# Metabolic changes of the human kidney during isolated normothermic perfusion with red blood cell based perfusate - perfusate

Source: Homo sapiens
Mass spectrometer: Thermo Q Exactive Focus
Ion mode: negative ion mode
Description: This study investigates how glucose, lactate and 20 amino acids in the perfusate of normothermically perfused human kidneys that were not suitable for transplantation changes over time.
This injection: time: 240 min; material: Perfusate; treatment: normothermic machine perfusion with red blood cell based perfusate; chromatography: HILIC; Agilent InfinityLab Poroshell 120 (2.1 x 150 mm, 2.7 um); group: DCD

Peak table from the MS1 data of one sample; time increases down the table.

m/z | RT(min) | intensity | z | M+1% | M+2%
165.005 | 8.06 | 2.2e5 | - | - | -
168.018 | 8.06 | 6.7e4 | - | - | -
251.998 | 8.06 | 6.6e4 | - | - | -
90.019 | 8.06 | 4.1e4 | - | - | -
238.080 | 8.06 | 3.7e4 | - | - | -
376.145 | 8.06 | 3.4e4 | - | - | -
336.053 | 8.06 | 3.1e4 | - | - | -
230.016 | 8.07 | 2.5e5 | - | - | -
245.114 | 8.07 | 3.8e4 | - | - | -
344.135 | 8.07 | 3.7e4 | - | - | -
249.024 | 8.07 | 3.2e4 | - | - | -
335.049 | 8.09 | 2.6e5 | - | - | -
237.077 | 8.09 | 2.6e5 | - | - | -
376.164 | 8.09 | 1.3e5 | - | - | -
374.145 | 8.09 | 1.1e5 | - | - | -
218.103 | 8.09 | 8.6e4 | - | - | -
266.946 | 8.09 | 7.6e4 | - | - | -
274.113 | 8.09 | 4.7e4 | - | - | -
147.946 | 8.09 | 3.8e4 | - | - | -
368.124 | 8.10 | 1.2e5 | - | - | -
454.106 | 8.10 | 3.0e4 | - | - | -
182.032 | 8.10 | 2.1e5 | 1 | 8 | -
127.897 | 8.10 | 2.8e4 | - | - | -
125.900 | 8.12 | 5.5e4 | - | - | -
349.099 | 8.13 | 1.2e5 | 1 | 13 | -
71.014 | 8.13 | 7.2e4 | - | - | -
361.135 | 8.13 | 4.7e4 | - | - | -
266.088 | 8.14 | 2.0e5 | - | - | -
271.103 | 8.14 | 1.5e5 | - | - | -
117.049 | 8.14 | 3.0e4 | - | - | -
75.009 | 8.16 | 2.1e5 | - | - | -
123.902 | 8.16 | 1.4e5 | - | - | -
125.900 | 8.16 | 5.6e4 | - | - | -
152.996 | 8.16 | 5.1e4 | - | - | -
123.027 | 8.16 | 3.8e4 | - | - | -
181.008 | 8.16 | 3.6e4 | - | - | -
187.092 | 8.18 | 4.9e4 | - | - | -
278.092 | 8.19 | 6.2e4 | - | - | -
239.030 | 8.19 | 4.4e4 | - | - | -
375.167 | 8.20 | 3.8e4 | - | - | -
125.900 | 8.21 | 4.5e4 | - | - | -
306.993 | 8.21 | 6.4e4 | - | - | -
168.089 | 8.21 | 3.1e4 | - | - | -
363.150 | 8.23 | 1.1e5 | - | - | -
367.155 | 8.23 | 5.3e4 | - | - | -
243.046 | 8.23 | 3.6e4 | - | - | -
119.070 | 8.23 | 3.1e4 | - | - | -
183.075 | 8.23 | 2.3e5 | 1 | 8 | -
116.035 | 8.23 | 5.3e4 | - | - | -
181.138 | 8.23 | 4.4e4 | - | - | -
263.075 | 8.24 | 1.4e5 | 1 | 14 | 24
160.061 | 8.24 | 6.2e4 | - | - | -
125.900 | 8.24 | 4.1e4 | - | - | -
266.049 | 8.24 | 3.2e4 | - | - | -
229.119 | 8.25 | 1.6e5 | 1 | 12 | -
292.115 | 8.25 | 7.2e4 | - | - | -
129.019 | 8.26 | 3.9e4 | - | - | -
280.092 | 8.26 | 3.5e4 | - | - | -
209.041 | 8.26 | 3.1e4 | - | - | -
243.097 | 8.26 | 3.4e4 | - | - | -
181.136 | 8.27 | 5.2e4 | - | - | -
119.069 | 8.27 | 3.6e4 | - | - | -
227.077 | 8.28 | 1.9e5 | - | - | -
328.124 | 8.28 | 1.9e5 | - | - | -
163.061 | 8.29 | 2.0e5 | - | - | -
246.071 | 8.29 | 8.9e4 | - | - | -
227.960 | 8.29 | 3.5e4 | - | - | -
130.051 | 8.29 | 3.4e4 | - | - | -
314.118 | 8.29 | 3.0e4 | - | - | -
310.114 | 8.30 | 2.2e5 | 1 | 16 | -
203.053 | 8.30 | 1.7e5 | - | - | -
373.141 | 8.31 | 8.2e4 | - | - | -
207.068 | 8.31 | 7.5e4 | - | - | -
399.127 | 8.31 | 3.2e4 | - | - | -
71.014 | 8.31 | 6.2e4 | - | - | -
468.158 | 8.33 | 4.4e4 | - | - | -
280.997 | 8.34 | 2.4e5 | - | - | -
279.089 | 8.34 | 2.1e5 | - | - | -
323.096 | 8.35 | 6.3e4 | - | - | -
181.008 | 8.35 | 4.2e4 | - | - | -
242.096 | 8.36 | 1.7e5 | - | - | -
284.049 | 8.36 | 1.3e5 | - | - | -
475.110 | 8.36 | 2.9e4 | - | - | -
299.007 | 8.37 | 7.4e4 | - | - | -
282.099 | 8.37 | 6.6e4 | - | - | -
312.166 | 8.37 | 5.7e4 | - | - | -
375.058 | 8.37 | 4.3e4 | - | - | -
432.136 | 8.37 | 4.1e4 | - | - | -
346.150 | 8.37 | 1.2e5 | - | - | -
125.900 | 8.37 | 4.1e4 | - | - | -
215.129 | 8.38 | 5.1e4 | - | - | -
127.076 | 8.39 | 9.4e4 | - | - | -
326.088 | 8.41 | 1.8e5 | 1 | 17 | -
367.135 | 8.41 | 9.6e4 | - | - | -
147.045 | 8.42 | 6.0e4 | - | - | -
141.067 | 8.42 | 5.2e4 | - | - | -
348.041 | 8.43 | 5.4e4 | - | - | -
125.900 | 8.43 | 3.6e4 | - | - | -
125.900 | 8.54 | 4.2e4 | - | - | -
173.045 | 8.55 | 4.6e4 | - | - | -
226.075 | 8.61 | 5.2e4 | - | - | -
212.090 | 8.62 | 6.8e4 | - | - | -
180.956 | 8.62 | 3.8e4 | - | - | -
187.072 | 8.63 | 2.4e5 | 1 | 9 | -
140.986 | 8.63 | 8.6e4 | - | - | -
119.000 | 8.63 | 3.5e4 | - | - | -
417.173 | 8.64 | 3.3e4 | - | - | -
132.091 | 8.64 | 2.9e4 | - | - | -
250.068 | 8.64 | 5.0e4 | - | - | -
287.081 | 8.65 | 7.4e4 | - | - | -
125.900 | 8.67 | 4.1e4 | - | - | -
213.004 | 8.69 | 3.1e4 | - | - | -
171.077 | 8.70 | 5.1e4 | - | - | -
119.070 | 8.71 | 3.3e4 | - | - | -
173.056 | 8.72 | 2.6e5 | - | - | -
125.900 | 8.73 | 3.4e4 | - | - | -
125.900 | 8.78 | 4.1e4 | - | - | -
186.017 | 8.78 | 3.4e4 | - | - | -
155.046 | 8.78 | 3.0e4 | - | - | -
187.041 | 8.78 | 2.0e5 | - | - | -
190.052 | 8.78 | 1.1e5 | - | - | -
98.967 | 8.78 | 1.0e5 | - | - | -
96.986 | 8.78 | 6.4e4 | - | - | -
214.047 | 8.80 | 4.9e4 | - | - | -
176.983 | 8.81 | 8.0e4 | - | - | -
125.900 | 8.84 | 3.1e4 | - | - | -
140.986 | 8.85 | 8.2e4 | - | - | -
201.113 | 8.85 | 4.3e4 | - | - | -
264.092 | 8.85 | 3.2e4 | - | - | -
285.085 | 8.86 | 6.7e4 | - | - | -
138.860 | 8.86 | 4.4e4 | - | - | -
116.050 | 8.87 | 3.7e4 | - | - | -
140.986 | 8.89 | 8.3e4 | - | - | -
490.168 | 8.89 | 6.8e4 | - | - | -
299.070 | 8.89 | 6.4e4 | - | - | -
225.065 | 8.89 | 5.2e4 | - | - | -
144.045 | 8.92 | 4.5e4 | - | - | -
125.900 | 8.93 | 3.5e4 | - | - | -
119.001 | 8.93 | 3.5e4 | - | - | -
119.070 | 8.93 | 3.3e4 | - | - | -
137.035 | 8.93 | 8.6e4 | - | - | -
158.061 | 8.93 | 7.8e4 | - | - | -
254.981 | 8.95 | 3.3e4 | - | - | -
140.986 | 8.96 | 9.1e4 | - | - | -
306.130 | 8.99 | 4.9e4 | - | - | -
125.900 | 8.99 | 3.2e4 | - | - | -
154.965 | 9.00 | 2.0e5 | - | - | -
287.081 | 9.02 | 9.6e4 | - | - | -
214.022 | 9.02 | 6.2e4 | - | - | -
140.986 | 9.03 | 8.4e4 | - | - | -
130.957 | 9.06 | 3.3e4 | - | - | -
330.122 | 9.09 | 7.0e4 | 1 | 17 | -
339.093 | 9.10 | 6.4e4 | - | - | -
244.031 | 9.10 | 5.2e4 | - | - | -
230.047 | 9.11 | 7.0e4 | - | - | -
233.021 | 9.11 | 4.1e4 | - | - | -
125.900 | 9.11 | 3.7e4 | - | - | -
188.036 | 9.11 | 3.1e4 | - | - | -
140.986 | 9.13 | 8.9e4 | - | - | -
134.973 | 9.13 | 2.9e4 | - | - | -
119.001 | 9.15 | 3.7e4 | - | - | -
96.986 | 9.17 | 5.4e4 | - | - | -
243.135 | 9.18 | 7.2e4 | - | - | -
119.000 | 9.18 | 3.9e4 | - | - | -
287.081 | 9.19 | 8.7e4 | - | - | -
292.115 | 9.20 | 1.1e5 | - | - | -
140.986 | 9.23 | 9.9e4 | - | - | -
399.114 | 9.23 | 3.7e4 | - | - | -
149.047 | 9.24 | 4.1e4 | - | - | -
402.089 | 9.26 | 9.7e4 | 1 | 17 | -
326.087 | 9.28 | 3.5e4 | - | - | -
375.069 | 9.29 | 3.2e4 | - | - | -
185.056 | 9.29 | 2.2e5 | 1 | 9 | -
140.986 | 9.32 | 8.7e4 | - | - | -
209.041 | 9.33 | 4.1e4 | - | - | -
96.986 | 9.36 | 6.1e4 | - | - | -
119.000 | 9.42 | 4.1e4 | - | - | -
119.070 | 9.45 | 3.8e4 | - | - | -
115.921 | 9.46 | 5.8e4 | - | - | -
262.069 | 9.46 | 2.4e5 | 1 | 11 | -
140.986 | 9.46 | 1.0e5 | - | - | -
218.103 | 9.46 | 4.2e4 | - | - | -
362.145 | 9.46 | 3.8e4 | - | - | -
182.070 | 9.46 | 3.7e4 | - | - | -
230.122 | 9.46 | 3.4e4 | - | - | -
283.078 | 9.46 | 3.4e4 | - | - | -
467.152 | 9.47 | 2.1e5 | 1 | 21 | -
279.992 | 9.47 | 4.4e4 | - | - | -
236.002 | 9.47 | 3.7e4 | - | - | -
202.048 | 9.47 | 1.0e5 | - | - | -
238.025 | 9.47 | 5.3e4 | - | - | -
383.122 | 9.48 | 1.4e5 | - | - | -
276.054 | 9.48 | 1.1e5 | 1 | 24 | -
489.134 | 9.48 | 4.4e4 | - | - | -
119.947 | 9.48 | 4.1e4 | - | - | -
212.060 | 9.48 | 3.6e4 | - | - | -
403.157 | 9.48 | 3.2e4 | - | - | -
148.970 | 9.48 | 3.0e4 | - | - | -
163.040 | 9.49 | 5.7e4 | - | - | -
119.069 | 9.49 | 4.4e4 | - | - | -
